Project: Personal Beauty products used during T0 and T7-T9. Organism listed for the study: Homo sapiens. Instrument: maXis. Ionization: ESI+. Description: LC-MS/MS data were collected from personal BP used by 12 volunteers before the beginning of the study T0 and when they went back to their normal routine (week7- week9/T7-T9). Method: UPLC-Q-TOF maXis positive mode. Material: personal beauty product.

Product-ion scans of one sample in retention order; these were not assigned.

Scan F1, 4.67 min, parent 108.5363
main peaks [above 10% of base peak] at m/z 87.002 90.024 96.013 99.024 99.133.

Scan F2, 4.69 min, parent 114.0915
main peaks [above 10% of base peak] at m/z 113.965 114.092 114.122.
other peaks [below 10%] at m/z 114.245 114.398.

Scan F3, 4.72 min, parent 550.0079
main peaks [above 10% of base peak] at m/z 129.090 134.089 151.978 214.084 320.227 331.213 348.948 398.977 437.014 492.022 498.184 519.021 526.998 538.489.

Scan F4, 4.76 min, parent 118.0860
main peaks [above 10% of base peak] at m/z 85.299 118.087.

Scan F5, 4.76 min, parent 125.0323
main peaks [above 10% of base peak] at m/z 123.945 124.038 124.082 125.070.

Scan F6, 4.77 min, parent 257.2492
main peaks [above 10% of base peak] at m/z 86.060 97.103 149.149 157.126 164.150 201.190 208.031 238.005 239.145 257.247.
other peaks [below 10%] at m/z 118.937.

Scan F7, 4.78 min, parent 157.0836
main peaks [above 10% of base peak] at m/z 102.096 111.976 117.955 119.961 132.972 140.949 157.084.
other peaks [below 10%] at m/z 78.109 155.047.

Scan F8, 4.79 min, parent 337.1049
main peaks [above 10% of base peak] at m/z 137.058 157.111 189.130 194.981 200.851 215.145 239.058 239.126 265.082 279.020 295.068 303.247 320.067 337.104.

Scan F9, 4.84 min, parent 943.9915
main peaks [above 10% of base peak] at m/z 191.065 424.353 606.164 738.856 900.082 943.991.
other peaks [below 10%] at m/z 247.026 387.048 392.027 407.367 512.866 612.136 940.967 941.040.

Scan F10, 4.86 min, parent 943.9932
main peaks [above 10% of base peak] at m/z 157.079 228.169 257.224 403.006 423.370 425.754 455.673 531.019 599.765 616.792 642.043 716.612 745.675 943.987.

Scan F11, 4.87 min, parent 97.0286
main peaks [above 10% of base peak] at m/z 97.010.

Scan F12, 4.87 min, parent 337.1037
main peaks [above 10% of base peak] at m/z 225.161 232.868 244.070 257.247 267.106 279.156 286.168 298.118 313.201 318.206 331.212 335.182 337.105.
other peaks [below 10%] at m/z 242.250.
